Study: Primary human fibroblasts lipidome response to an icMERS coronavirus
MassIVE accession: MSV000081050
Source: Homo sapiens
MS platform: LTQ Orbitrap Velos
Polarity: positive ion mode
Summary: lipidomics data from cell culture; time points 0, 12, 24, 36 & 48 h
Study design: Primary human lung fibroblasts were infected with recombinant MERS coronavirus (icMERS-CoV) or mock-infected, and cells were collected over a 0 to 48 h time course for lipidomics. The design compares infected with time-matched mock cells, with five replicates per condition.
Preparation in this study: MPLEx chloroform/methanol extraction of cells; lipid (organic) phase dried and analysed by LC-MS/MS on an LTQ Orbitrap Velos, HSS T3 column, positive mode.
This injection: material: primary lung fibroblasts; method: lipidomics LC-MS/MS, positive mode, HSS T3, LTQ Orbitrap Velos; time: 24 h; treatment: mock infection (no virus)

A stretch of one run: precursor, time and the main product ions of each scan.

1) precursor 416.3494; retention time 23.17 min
{"m_z": [272.2945,283.2637,297.2793,326.9642,327.9662,328.9633,344.9776,345.9766,346.9746,416.3440], "relInt": [46,999,151,42,139,76,136,317,168,64]}

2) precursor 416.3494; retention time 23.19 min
{"m_z": [121.0949,283.2468,296.3475,297.2690,327.2901,328.1842,358.2884,370.3732,371.2742,374.2128,380.2677,398.2942,399.3465,405.0163], "relInt": [79,999,85,400,94,292,92,132,79,238,79,581,714,90]}

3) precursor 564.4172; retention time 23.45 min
{"m_z": [479.4495,480.4490,481.4303,508.4496,509.5102,546.4509,547.4487], "relInt": [32,999,128,505,84,96,87]}

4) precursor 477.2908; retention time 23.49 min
{"m_z": [102.1277,116.0325,116.9430,117.8808,120.0178,128.8287,128.9526,149.0574,280.2443], "relInt": [999,60,71,60,55,52,88,57,66]}

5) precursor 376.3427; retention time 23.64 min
{"m_z": [83.0378,95.0248,97.0524,111.0961,113.0601,125.0094,130.9760,156.1438,285.3386,316.3265,331.3336,341.3854,358.3961,359.2304], "relInt": [83,36,49,60,300,40,999,79,35,40,98,47,122,42]}

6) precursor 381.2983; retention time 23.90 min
{"m_z": [112.9831,126.9467,138.9209,277.3035,293.2755,303.3248,307.2932,319.3415,321.3027,332.3225,335.3619,345.3787,350.4150,363.2834], "relInt": [105,165,91,200,47,49,46,68,115,44,101,78,90,999]}

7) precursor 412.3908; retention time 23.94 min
{"m_z": [231.2443,255.2758,269.1835,287.3017,301.2319,310.3365,328.0319,335.2549,353.3713,357.3630,367.3188,377.3613,395.4020,396.4594], "relInt": [61,80,50,82,70,79,57,103,999,115,128,67,376,79]}

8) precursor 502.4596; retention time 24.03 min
{"m_z": [140.0364,251.2478,363.3842,389.4354,390.3925,391.4531,485.4593], "relInt": [49,41,387,119,999,43,69]}

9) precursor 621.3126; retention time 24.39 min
{"m_z": [415.3016,556.4624,565.3683,566.3610,603.5779,604.4291], "relInt": [33,34,999,218,50,30]}

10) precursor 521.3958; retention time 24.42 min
{"m_z": [283.2828,327.2377,377.4249,425.3813,447.3917,460.4538,461.4675,463.5000,465.3554,475.7455,478.4234,491.3400,503.4716,504.3940], "relInt": [383,117,118,120,134,254,507,127,202,103,177,117,999,628]}

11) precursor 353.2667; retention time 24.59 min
{"m_z": [95.0964,109.1134,111.0428,123.0584,137.1308,151.0540,165.1714,191.1716,193.2304,233.2699,309.2666,317.3513,335.2884,336.3154], "relInt": [175,370,185,449,184,634,192,326,536,193,187,541,999,219]}

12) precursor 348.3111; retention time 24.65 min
{"m_z": [89.0924,90.0273,97.0710,109.0213,132.9904,151.0801,152.0477,236.1513,260.2585,277.1911,286.3031,302.2199,330.3834,331.2953], "relInt": [161,113,80,63,185,999,444,80,71,95,272,68,476,246]}

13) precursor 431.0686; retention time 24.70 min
{"m_z": [117.0232,221.0258,237.0854,311.3529,314.2729,318.9732,320.9178,368.2824,371.2181,375.2936,385.4235,412.4525,413.4667,414.9901], "relInt": [113,92,70,436,88,208,343,64,192,69,65,71,507,999]}

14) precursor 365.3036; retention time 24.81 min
{"m_z": [97.0331,123.0541,165.0939,187.1301,207.2108,221.2012,237.2550,291.2142,305.3268,307.3059,309.2494,337.3939,347.3291,348.3186], "relInt": [63,91,62,68,56,64,52,127,68,117,61,61,999,189]}

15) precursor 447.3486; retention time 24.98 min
{"m_z": [95.9484,128.9538,133.0860,149.0232,163.0155,168.0901,191.2210,194.9967,246.9279,303.7543,361.0247,391.2433], "relInt": [239,999,888,601,492,291,293,284,234,266,466,510]}

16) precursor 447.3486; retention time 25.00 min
{"m_z": [141.0502,279.1725,289.2350,307.2317,317.2083,387.4032,391.3461,415.5032,429.3585,430.2740,431.1475,438.9630], "relInt": [139,31,166,54,40,50,110,41,254,69,224,999]}

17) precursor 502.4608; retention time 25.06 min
{"m_z": [140.1648,251.2473,361.4166,363.3834,390.4069,391.4744,442.2568,457.4346,484.4410,485.4043], "relInt": [71,76,51,526,999,44,35,87,141,281]}

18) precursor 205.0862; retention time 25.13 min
{"m_z": [85.1033,107.1105,120.9393,123.0212,135.0489,145.0101,147.0567,149.9310,163.1256,163.9499,187.1302,188.0930], "relInt": [48,32,99,69,999,336,111,40,321,361,117,47]}

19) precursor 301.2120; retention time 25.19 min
{"m_z": [135.0701,149.0906,163.1534,165.1150,189.1870,202.9805,213.1439,217.1578,231.1504,245.2349,259.1417,283.3430,284.3378,292.0498], "relInt": [270,169,124,137,148,173,153,111,227,280,162,999,210,164]}

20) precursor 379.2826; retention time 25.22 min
{"m_z": [151.1507,193.0407,295.1076,319.1205,320.1926,321.2779,323.1575,333.2912,334.3241,337.3062,343.3102,351.4153,361.3234,362.2864], "relInt": [36,36,32,297,49,72,153,47,590,69,108,33,999,119]}

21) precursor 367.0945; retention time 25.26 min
{"m_z": [95.0700,97.0466,109.1504,123.0725,193.1597,205.2451,237.2387,255.2477,307.3202,309.0558,311.3155,331.4068,340.1662,348.7633], "relInt": [85,82,80,288,90,115,86,90,255,999,93,186,397,181]}

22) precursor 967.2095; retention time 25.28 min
{"m_z": [561.8181,573.5803,687.6101,692.2357,694.7768,710.8713,729.0391,882.6404,907.7433,908.8835,909.8604,934.9664,948.8035,949.8915], "relInt": [362,275,234,243,245,271,256,209,463,221,233,176,208,999]}

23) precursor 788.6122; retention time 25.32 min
{"m_z": [117.0909,133.0860,177.1123,184.0736,185.0772,788.6130], "relInt": [39,307,111,999,36,35]}

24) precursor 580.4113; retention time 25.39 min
{"m_z": [301.1809,302.1478,424.1216,439.4689,496.4183,497.4173,517.5402,521.3220,524.3946,525.3080,535.5175,562.4924,563.6062,571.6636], "relInt": [616,281,50,41,999,92,41,37,139,112,35,198,59,128]}

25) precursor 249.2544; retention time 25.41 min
{"m_z": [118.1312,132.0767,132.9789,176.1236,203.2151,231.2545,232.2486], "relInt": [258,999,64,51,31,135,61]}

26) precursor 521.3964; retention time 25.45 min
{"m_z": [275.2693,401.3736,419.3958,437.1096,447.5339,461.3320,462.3370,463.3268,467.1957,476.5625,485.5897,486.4702,503.4905,504.5479], "relInt": [63,85,129,73,90,632,227,171,59,91,85,69,999,396]}

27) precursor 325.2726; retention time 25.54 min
{"m_z": [111.0533,123.0327,125.1638,137.1679,151.1858,165.1617,207.2303,225.2042,245.3035,265.2509,267.3367,269.0711,283.7017,307.3754], "relInt": [60,98,43,41,35,41,52,39,38,95,81,65,41,999]}

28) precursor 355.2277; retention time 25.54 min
{"m_z": [267.0001,285.0101,295.1946,296.1982,313.2054,314.2089,326.3426,327.3458,355.2283], "relInt": [39,89,999,40,566,48,48,42,551]}

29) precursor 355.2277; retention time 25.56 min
{"m_z": [123.1245,211.2236,281.2981,295.2421,296.3701,299.2789,313.2887,314.2381,337.3880,338.4148], "relInt": [36,100,37,999,77,117,144,32,199,72]}

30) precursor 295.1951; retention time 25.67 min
{"m_z": [95.0853,97.1012,109.1013,123.1168,295.1945], "relInt": [8,7,11,5,999]}

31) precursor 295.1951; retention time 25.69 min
{"m_z": [109.1211,123.0109,137.0971,151.1556,153.1085,179.1066,193.1878,211.1441,225.1889,235.2629,237.2273,259.1993,263.3269,277.2318], "relInt": [66,190,102,104,76,88,157,101,122,170,87,110,79,999]}

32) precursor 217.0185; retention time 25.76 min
{"m_z": [59.0017,110.9801,129.0760,155.0320,156.1211,157.1525,157.9930,161.0708,163.2014,173.0932,175.0853,189.1133,194.0504,199.1968], "relInt": [110,105,78,101,40,999,408,139,80,250,338,86,33,905]}

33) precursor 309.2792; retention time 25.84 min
{"m_z": [95.0854,97.1011,109.1012,111.1168,113.0596,123.1169,137.1327,151.1485,165.1640,179.1799,183.1383,291.2684,292.2722,309.2767], "relInt": [449,248,500,199,362,410,623,219,270,203,751,599,276,999]}

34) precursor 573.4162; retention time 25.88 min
{"m_z": [314.2968,425.4503,426.4512,435.5210,461.1910,487.5970,489.1580,510.3837,513.4463,514.4536,515.4953,528.4257,555.5892,556.4761], "relInt": [152,305,736,158,187,148,375,275,399,150,533,367,999,470]}

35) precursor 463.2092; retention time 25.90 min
{"m_z": [305.1394,332.2018,361.3289,375.3424,376.4177,389.4632,400.4577,402.8236,403.4291,405.2447,407.3543,427.4521,445.4542,446.2893], "relInt": [69,78,69,106,122,83,135,121,251,252,73,130,999,727]}

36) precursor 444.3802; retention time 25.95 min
{"m_z": [311.2602,323.3526,324.9022,342.2389,359.2017,371.2885,381.3799,384.1891,400.3026,402.3111,409.3132,426.4006,427.3735,428.2543], "relInt": [160,186,295,115,136,139,303,298,122,160,178,999,522,430]}

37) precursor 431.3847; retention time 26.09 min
{"m_z": [95.0204,131.0101,149.0468,163.1053,173.0659,191.0836,198.1169,208.1286,209.1088,226.1317,227.1646,228.1723,243.1632,244.1171], "relInt": [38,51,56,109,340,83,40,40,156,98,39,216,71,999]}

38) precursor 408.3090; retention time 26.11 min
{"m_z": [94.0262,150.0898,164.1064,178.1201,192.1361,221.1758,248.1621,249.1654,250.1789,266.1732,267.1765,268.1788,390.2982,408.3080], "relInt": [56,97,58,62,46,100,420,445,625,999,898,220,182,308]}

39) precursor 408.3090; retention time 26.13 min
{"m_z": [220.1113,221.1213,222.1364,248.1683,249.1444,250.1287,266.1510,267.1524,294.2603,334.2932,362.3346,363.2769,390.4002,406.3354], "relInt": [192,922,185,106,295,999,757,34,52,91,651,240,84,64]}

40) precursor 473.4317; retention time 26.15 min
{"m_z": [173.0701,312.2571,347.3456,375.4232,388.1690,413.3964,415.3148,417.3687,427.4290,429.1795,431.3696,437.4155,455.3772,456.4486], "relInt": [273,222,204,205,236,652,286,569,308,359,281,302,999,970]}

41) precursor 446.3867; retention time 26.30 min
{"m_z": [174.1293,237.2105,257.1089,307.2512,324.2365,373.0860,383.2868,385.3745,401.4465,405.2324,410.4871,429.4651,430.2254,437.8518], "relInt": [110,83,123,102,115,143,145,97,134,118,204,999,825,245]}

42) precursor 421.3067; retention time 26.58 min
{"m_z": [193.1457,347.3592,358.3691,361.3464,375.3917,376.3211,403.4376,404.4156], "relInt": [51,86,90,164,60,999,601,55]}

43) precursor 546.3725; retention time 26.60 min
{"m_z": [168.9902,221.2469,290.2288,459.4279,465.2632,483.4333,487.3343,488.3990,494.7721,501.5552,502.4286,527.4548,528.6511,529.4689], "relInt": [66,71,67,60,94,127,454,124,60,113,70,80,676,999]}

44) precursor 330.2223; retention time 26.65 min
{"m_z": [232.1721,244.9208,251.1213,253.1186,254.1370,255.1200,267.1339,270.2978,272.2047,273.2764,274.2256,285.3354,312.2499,313.2740], "relInt": [61,66,83,75,131,169,65,999,79,87,114,55,741,240]}

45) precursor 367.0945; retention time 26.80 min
{"m_z": [97.0740,123.0362,181.1629,191.1659,193.0906,205.1469,289.2387,291.3352,307.3022,309.0562,321.3294,325.3063,340.0494,349.3253], "relInt": [67,78,87,75,90,141,70,90,149,999,67,83,341,969]}

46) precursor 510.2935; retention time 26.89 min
{"m_z": [104.1069,167.9799,184.0740,291.1943,384.2282,426.3116,449.2408,467.2511,510.2932], "relInt": [65,512,35,118,73,249,999,85,831]}

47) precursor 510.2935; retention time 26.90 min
{"m_z": [167.9766,384.3416,426.4216,447.3901,449.3440,450.3459,492.4958,493.5209], "relInt": [99,110,158,33,999,71,108,79]}

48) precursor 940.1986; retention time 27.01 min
{"m_z": [227.2018,340.0514,565.5471,566.2230,584.2059,585.9261,663.6940,756.7012,807.5830,855.1281,880.6058,911.4409,922.0362,923.2880], "relInt": [39,62,110,999,679,45,35,41,35,78,58,39,101,176]}

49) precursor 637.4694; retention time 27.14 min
{"m_z": [355.9259,393.1557,503.0245,581.3735,629.2216], "relInt": [41,33,128,60,999]}

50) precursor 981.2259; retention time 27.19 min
{"m_z": [253.0881,487.5858,716.7536,717.7076,811.8880,823.2395,827.7260,846.8711,860.7161,871.7752,896.7242,936.1753,945.4653,963.5400], "relInt": [221,124,233,429,185,120,136,166,133,393,999,260,142,602]}

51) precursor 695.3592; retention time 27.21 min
{"m_z": [571.5208,593.4431,594.5707,610.2369,611.3256,621.5980,635.5683,636.8553,637.7007,639.5465,663.5087,676.9959,677.7332,678.7868], "relInt": [272,142,999,177,289,187,168,150,169,299,191,602,148,158]}

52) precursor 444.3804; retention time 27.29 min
{"m_z": [223.1666,283.3328,318.2951,325.3190,381.2164,384.2636,386.2694,387.2789,388.4149,408.3644,409.2870,426.4308,427.4515,429.0994], "relInt": [169,164,243,805,509,465,331,209,614,162,152,999,934,712]}

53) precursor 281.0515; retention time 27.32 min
{"m_z": [109.1013,123.1171,245.2264,263.2374,265.0175,281.0516], "relInt": [10,7,7,6,7,999]}

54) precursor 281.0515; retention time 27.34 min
{"m_z": [97.1097,121.1226,125.0990,139.8473,146.9815,168.9903,205.1451,221.2321,226.9861,238.9867,245.2127,253.2343,263.1855,264.0132], "relInt": [55,63,80,45,66,55,63,99,68,67,261,68,999,64]}

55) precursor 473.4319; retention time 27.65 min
{"m_z": [233.1409,244.2171,321.3051,347.3821,355.3606,385.2110,388.3485,389.2822,413.4052,417.3687,428.3633,429.2655,455.3869,456.3985], "relInt": [93,115,94,94,87,108,153,120,212,517,154,107,999,413]}

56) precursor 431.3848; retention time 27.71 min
{"m_z": [98.9842,107.8975,128.9537,132.0807,133.0863,141.9225,150.8914,178.0870,207.0526,208.9550,311.2951,312.2984,313.3016,374.2417], "relInt": [394,43,49,141,54,42,55,175,45,66,428,999,611,58]}

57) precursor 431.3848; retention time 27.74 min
{"m_z": [163.0647,173.1062,174.1012,198.0893,199.1277,209.1164,227.1817,228.1549,229.2343,244.2117,245.1566,311.3287,312.3291,415.3066], "relInt": [162,285,205,145,140,199,205,663,708,868,999,138,262,227]}

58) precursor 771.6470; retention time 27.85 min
{"m_z": [183.9830,228.2018,244.2231,428.1420,584.4510,588.6918,673.6119,711.1977,712.7337,713.6550,728.5413,753.7004,754.7328,771.6544], "relInt": [222,117,113,99,77,120,199,137,999,96,127,229,240,329]}

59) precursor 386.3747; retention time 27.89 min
{"m_z": [195.1445,201.1237,218.2782,223.1658,309.9566,323.3931,328.2572,341.4037,342.3933,345.3101,350.3405,358.4392,368.4459,369.4250], "relInt": [80,117,96,75,73,67,66,476,101,76,64,66,999,714]}

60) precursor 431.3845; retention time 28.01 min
{"m_z": [98.9841,105.0340,128.9530,208.9530,311.2946,312.2984,343.0186,361.0295], "relInt": [434,41,35,123,619,999,37,62]}

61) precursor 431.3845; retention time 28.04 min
{"m_z": [163.1389,173.0612,193.2218,198.1442,209.1620,226.1660,227.2262,228.1552,244.1411,311.3236,312.2904,318.9436,320.9597,413.3155], "relInt": [121,168,114,99,183,152,169,407,999,297,606,117,191,196]}

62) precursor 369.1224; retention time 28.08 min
{"m_z": [147.0661,149.0452,167.0559,225.0440,281.0517,299.0623,340.3579,341.3614], "relInt": [127,999,182,48,437,445,223,75]}

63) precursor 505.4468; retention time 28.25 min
{"m_z": [239.2790,240.1795,281.2182,351.3949,393.3987,394.3991,444.4192,445.4159,470.4030,487.4690,488.4078,490.6584,497.0066], "relInt": [112,41,337,53,999,50,41,32,34,177,270,47,44]}

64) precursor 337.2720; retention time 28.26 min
{"m_z": [95.0853,97.1006,99.9893,109.1013,111.1167,121.1013,123.1173,137.1325,149.1320,169.0248,192.1762,249.1419,307.2804,337.2719], "relInt": [42,37,17,43,39,25,27,32,18,16,18,21,42,999]}

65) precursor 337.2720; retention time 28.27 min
{"m_z": [97.0552,124.9335,161.0803,179.2207,181.1707,209.1655,211.0905,227.1403,267.2610,279.3416,284.3460,301.3235,307.3737,309.2866], "relInt": [59,47,44,48,51,71,59,48,51,49,45,242,999,90]}

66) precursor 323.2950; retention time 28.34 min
{"m_z": [95.0854,97.1008,109.1013,113.0597,123.1169,127.0754,137.0965,137.1329,151.1484,155.1068,165.1636,277.2903,305.2836,323.2921], "relInt": [669,290,961,699,999,310,273,841,679,438,295,289,560,865]}

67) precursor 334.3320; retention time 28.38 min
{"m_z": [182.2079,203.1882,207.1950,210.2247,212.2147,224.1566,233.2417,238.1805,250.2491,252.2953,278.3023,299.2971,316.3163,317.2806], "relInt": [48,70,59,54,74,72,46,105,71,71,114,254,130,999]}

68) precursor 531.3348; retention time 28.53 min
{"m_z": [250.2371,361.4254,377.4464,446.3820,447.0721,455.4052,457.3933,471.2305,472.3164,473.4563,475.3754,513.5488,514.5059,516.6793], "relInt": [114,181,99,165,78,107,109,321,465,134,999,490,117,71]}

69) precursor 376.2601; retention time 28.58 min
{"m_z": [99.0499,123.1173,125.9568,128.9538,149.0234,155.0496,155.8167,167.1637,186.1813,292.2108,293.1871,302.1839,358.3086,376.2598], "relInt": [15,26,17,37,110,16,18,15,16,18,21,17,36,999]}

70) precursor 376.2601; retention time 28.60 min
{"m_z": [71.0104,99.0768,113.0477,127.1529,149.0109,233.1419,247.1274,251.2996,261.0770,263.3161,275.2620,319.1793,359.4190,360.3294], "relInt": [146,273,255,86,134,171,999,83,484,68,167,121,561,68]}

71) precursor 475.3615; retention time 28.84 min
{"m_z": [195.1382,196.1416,222.9775,332.1933,362.1608,363.1628,418.2231,419.2255,458.3340,475.3611], "relInt": [999,683,49,76,44,69,70,270,45,48]}

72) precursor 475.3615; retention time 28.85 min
{"m_z": [419.3214,458.4345], "relInt": [120,999]}

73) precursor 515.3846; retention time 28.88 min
{"m_z": [355.3075,371.2189,377.2526,378.1514,430.3037,430.9425,451.2603,455.1808,457.3992,459.3303,471.4318,473.2973,497.4395,498.5074], "relInt": [92,95,168,90,112,96,281,361,397,267,180,150,999,380]}

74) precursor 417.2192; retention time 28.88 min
{"m_z": [128.9530,263.0472,305.0944,307.1114,319.1096,361.1567,363.1718,375.1765,417.2194], "relInt": [34,89,278,69,133,999,54,35,688]}

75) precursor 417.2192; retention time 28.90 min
{"m_z": [128.9222,251.1815,305.2302,319.2521,343.3645,357.0856,361.2622,363.3437,373.3102,375.3574,381.3030,392.4178,399.4135,400.4290], "relInt": [46,34,69,81,47,98,999,123,81,128,36,42,524,101]}

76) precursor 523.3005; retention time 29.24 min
{"m_z": [116.9527,193.0419,221.0666,309.1668,325.2215,401.2527,445.3038,505.4584], "relInt": [143,107,120,105,457,999,36,55]}

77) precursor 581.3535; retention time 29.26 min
{"m_z": [335.3853,493.2861,496.4473,497.0878,518.7631,521.2375,523.5594,525.3058,528.2538,545.3409,562.7808,563.6104,564.4517,572.4992], "relInt": [240,257,447,415,219,959,879,813,303,926,447,999,389,384]}

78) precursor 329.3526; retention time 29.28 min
{"m_z": [135.1519,149.0722,175.0899,185.1219,217.1353,251.0512,252.9695,255.2904,269.1997,271.2470,273.1337,311.3246,312.3071,321.3448], "relInt": [64,98,76,71,278,412,999,86,138,74,575,548,118,71]}

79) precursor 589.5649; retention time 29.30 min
{"m_z": [306.3109,370.0237,458.4640,501.4413,502.6078,504.5022,529.4185,531.4606,544.5083,554.6745,571.4780,572.5190,573.5776], "relInt": [999,42,51,35,121,74,53,82,51,31,108,68,74]}

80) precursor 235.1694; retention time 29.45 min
{"m_z": [94.9703,118.0520,123.0908,132.1213,151.1566,165.1367,174.0263,179.1927,189.1190,193.1165,217.1857], "relInt": [135,999,54,32,45,113,42,31,111,39,430]}

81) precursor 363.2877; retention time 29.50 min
{"m_z": [99.0609,109.0260,111.1313,133.0587,149.1006,177.1351,195.1944,207.0934,247.2326,257.3073,279.2370,307.2585,319.2791,345.4022], "relInt": [128,122,117,179,232,249,342,112,396,141,117,207,140,999]}

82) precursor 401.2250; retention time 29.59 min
{"m_z": [283.2637,289.0989,311.2948,312.2984,313.3017,345.1619,346.1649,401.2243], "relInt": [26,18,58,148,35,285,149,999]}

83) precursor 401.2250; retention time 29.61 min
{"m_z": [193.2178,194.1400,199.1560,283.3442,312.3702,342.2714,345.2245,346.2155,347.0869,356.3983,366.2040,367.3504,384.4548,385.3612], "relInt": [44,39,46,173,999,53,870,656,49,37,73,35,154,192]}

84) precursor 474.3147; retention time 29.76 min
{"m_z": [109.1010,149.1337,151.1484,167.1426,195.1382,250.0633,306.1257,325.3109,362.1884,418.2534], "relInt": [58,30,38,35,456,50,404,42,999,79]}

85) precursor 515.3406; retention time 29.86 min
{"m_z": [276.1812,329.1365,389.3569,429.9691,435.4502,440.2760,441.4044,459.4007,473.2014,479.1818,489.2360,496.9060,497.5079,498.3804], "relInt": [75,121,84,125,87,57,314,999,54,59,52,75,441,130]}

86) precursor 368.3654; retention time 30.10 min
{"m_z": [308.3380,310.0740,313.2436,326.3818,332.3737,340.3881,350.3148,351.3466], "relInt": [54,50,35,51,41,999,372,109]}

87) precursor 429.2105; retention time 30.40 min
{"m_z": [209.0076,309.3754,311.3500,316.2627,317.2126,318.9034,339.2813,341.0054,359.1591,369.2476,373.2903,401.4200,411.3321,412.1750], "relInt": [115,401,129,96,290,550,104,999,358,169,190,102,782,110]}

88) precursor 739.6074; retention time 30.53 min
{"m_z": [433.2587,435.1420,567.5004,575.3312,578.6240,607.3359,648.4400,655.1654,665.1115,665.7579,680.6038,681.3907,682.7603,721.7543], "relInt": [254,195,330,191,184,530,188,181,293,480,353,175,278,999]}

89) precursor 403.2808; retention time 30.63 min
{"m_z": [136.9506,329.3097,385.3651,386.3042], "relInt": [126,999,110,37]}

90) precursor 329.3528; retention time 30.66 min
{"m_z": [92.0074,97.8855,98.9842,156.1730,178.2251,184.1373,195.1278,197.0860,226.8862,250.8879,255.1216,268.2618,285.7675], "relInt": [49,56,999,56,50,63,53,48,168,54,122,91,51]}

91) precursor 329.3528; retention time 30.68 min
{"m_z": [123.0359,175.1651,176.9711,203.1548,209.1479,229.1398,248.0749,251.0468,253.0834,254.1601,255.2046,259.2507,273.3308,311.3511], "relInt": [73,149,208,127,205,89,94,588,999,95,284,78,140,539]}
